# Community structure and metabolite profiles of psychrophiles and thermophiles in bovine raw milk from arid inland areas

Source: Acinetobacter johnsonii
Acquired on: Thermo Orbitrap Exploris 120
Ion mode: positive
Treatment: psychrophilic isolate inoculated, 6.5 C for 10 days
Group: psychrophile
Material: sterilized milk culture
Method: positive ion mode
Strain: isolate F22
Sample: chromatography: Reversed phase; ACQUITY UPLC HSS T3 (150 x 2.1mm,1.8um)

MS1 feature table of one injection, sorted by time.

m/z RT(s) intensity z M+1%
297.168 346 4.1e5 1 16
345.605 346 6.6e5 3 69
124.087 347 2.1e6 - -
314.306 348 1.7e6 1 22
110.020 348 1.3e6 - -
111.021 348 1.9e6 - -
419.303 348 5.5e5 1 22
398.243 348 1.7e7 1 24
393.287 348 1.7e7 1 23
376.261 348 1.6e7 1 23
421.319 348 8.3e6 1 25
768.540 348 1.0e6 1 47
773.496 348 9.2e5 1 45
124.087 349 2.3e6 - -
563.186 349 4.0e5 1 26
179.107 350 2.6e6 1 13
111.519 351 1.3e6 - -
124.087 352 2.7e6 - -
453.169 352 1.1e6 1 28
437.195 352 2.4e7 1 28
415.213 352 2.2e7 1 28
460.271 352 1.0e7 1 30
432.239 352 7.8e6 1 29
851.400 352 3.2e6 1 53
846.444 352 7.2e5 1 55
281.139 352 5.6e5 - -
119.086 352 5.1e5 1 11
330.338 353 1.2e7 1 22
374.364 354 8.2e5 1 27
256.228 354 8.6e5 1 16
346.333 354 7.9e5 1 23
286.311 355 2.3e6 1 20
100.012 355 5.2e5 - -
278.210 355 4.6e5 1 15
124.087 355 2.7e6 - -
323.148 355 1.2e6 1 15
376.315 357 1.2e6 - -
288.254 358 1.2e6 1 18
242.285 358 5.0e5 1 16
437.195 359 5.9e6 - -
415.213 359 5.0e6 1 27
851.400 359 6.9e5 1 51
238.217 359 6.3e5 1 16
314.306 359 4.4e5 1 26
183.081 360 6.7e5 1 17
308.153 360 8.8e5 1 19
344.317 360 8.0e5 1 23
110.020 360 8.1e5 - -
256.301 362 1.4e6 1 19
376.315 363 3.1e6 2 50
751.621 363 9.3e5 1 46
332.332 364 4.9e5 1 25
111.020 366 1.3e6 - -
270.316 366 1.1e6 1 17
124.087 366 3.2e6 - -
177.128 366 1.7e6 1 14
330.301 367 4.4e5 1 22
195.102 367 1.3e7 1 13
167.071 367 4.4e6 1 10
193.123 367 7.6e5 1 13
518.407 367 4.7e5 1 40
284.332 368 4.9e5 1 18
112.019 369 4.9e5 - -
111.020 369 1.1e6 - -
124.087 370 3.6e6 - -
110.020 370 8.5e5 - -
124.087 372 3.5e6 - -
223.064 372 5.1e5 - -
124.087 372 3.9e6 - -
110.020 373 9.8e5 - -
386.328 373 4.0e5 - -
111.020 373 1.0e6 - -
379.337 373 5.4e5 - -
440.411 374 1.7e7 1 30
358.369 374 1.8e7 1 24
484.437 374 1.0e6 1 29
402.395 374 8.5e5 1 29
197.097 375 1.1e6 1 14
374.364 375 8.8e5 1 24
314.343 376 2.7e6 1 22
391.166 376 5.1e5 1 19
855.502 376 4.5e5 - -
414.241 376 4.1e5 1 23
338.343 376 9.8e7 1 25
306.244 376 2.3e6 1 21
573.489 376 1.7e6 1 43
833.520 376 7.2e5 - -
369.183 376 6.1e5 1 19
814.690 376 4.7e5 - -
321.316 376 9.6e5 1 25
253.181 378 3.4e6 1 17
356.353 378 4.7e5 1 21
200.201 378 1.9e6 1 16
197.118 378 6.4e5 1 14
342.338 378 5.8e5 1 21
280.264 378 4.2e5 1 23
223.989 378 7.8e5 - -
564.464 379 6.1e5 1 33
110.020 380 1.5e6 - -
270.316 380 1.0e6 1 20
540.428 380 4.6e6 1 33
276.160 381 1.1e6 1 17
291.196 381 9.3e5 1 22
813.687 381 8.4e5 - -
315.197 381 1.1e6 1 23
908.471 381 4.8e5 1 57
584.454 381 4.2e5 1 32
816.282 383 5.7e5 1 62
327.079 383 4.3e5 1 22
284.332 383 1.0e7 1 21
459.357 383 9.7e5 1 28
437.375 383 4.5e5 1 36
821.238 383 4.2e5 1 48
110.020 383 2.1e6 - -
334.276 384 2.0e6 1 20
374.268 384 6.4e5 1 24
756.556 384 8.4e5 - -
399.360 384 7.9e5 - -
413.379 384 5.3e5 - -
476.300 385 3.2e6 1 38
298.348 386 7.1e6 1 22
614.416 387 4.1e5 3 57
312.364 387 1.1e6 1 25
924.535 388 9.8e5 1 35
612.429 388 4.6e5 3 78
598.087 388 4.3e5 3 61
651.483 388 4.5e5 1 39
284.296 389 8.7e6 1 20
271.228 389 5.7e5 1 19
599.405 389 4.8e5 3 93
113.964 390 5.8e5 - -
339.233 390 4.0e5 - -
583.078 390 5.4e5 3 74
584.729 391 4.7e5 3 103
311.165 391 4.5e5 1 23
235.170 392 7.9e6 1 16
204.139 392 1.2e6 1 16
326.379 392 8.6e5 1 28
570.054 392 7.0e5 3 89
468.443 393 1.5e7 1 33
249.186 393 3.9e6 1 17
512.469 393 1.1e6 1 34
568.402 393 6.8e5 3 86
553.727 394 5.7e5 3 100
555.379 394 6.9e5 3 90
821.573 394 4.1e5 2 79
878.404 395 4.9e5 1 45
316.286 395 1.2e6 1 17
883.360 395 5.2e5 1 36
540.703 397 7.7e5 3 87
365.137 397 4.7e6 1 24
539.051 397 6.2e5 3 80
802.037 397 4.1e5 2 78
163.076 397 1.2e6 1 12
757.560 397 4.2e5 - -
572.439 397 4.1e5 1 32
799.560 398 6.6e5 2 68
277.181 398 4.5e5 - -
414.359 398 8.8e5 1 28
343.155 398 5.1e5 1 24
524.376 398 4.6e5 - -
221.154 398 5.7e5 1 18
528.412 398 5.5e5 1 27
526.028 399 6.5e5 3 92
665.498 399 4.3e5 1 50
346.312 399 1.2e6 1 28
399.252 399 5.6e5 1 19
484.386 399 4.9e5 1 25
527.679 399 4.1e5 3 80
368.426 399 9.8e5 1 25
777.546 399 8.1e5 2 83
780.024 399 5.5e5 2 93
440.360 400 4.1e5 - -
969.397 400 6.2e5 1 53
964.442 400 5.4e5 1 49
554.444 401 8.3e5 1 35
758.011 401 8.3e5 2 88
511.352 401 4.6e5 3 78
219.175 401 1.4e6 1 16
755.533 401 1.3e6 2 85
125.091 401 8.4e5 - -
568.459 402 4.3e6 1 35
266.249 402 6.0e5 - -
410.437 402 4.6e5 1 32
457.288 402 4.2e5 - -
310.311 403 3.9e6 1 22
519.140 403 4.1e5 - -
743.420 404 5.9e5 1 39
185.081 404 4.9e5 - -
383.205 404 2.5e7 1 20
361.223 404 8.8e6 1 20
406.281 404 2.0e6 1 26
378.250 404 1.8e6 1 24
733.520 404 1.4e6 2 79
259.155 404 1.4e6 1 14
735.997 404 1.3e6 2 70
612.485 404 4.0e5 - -
312.363 404 1.9e6 1 27
111.020 404 1.5e6 - -
374.249 404 7.0e5 1 31
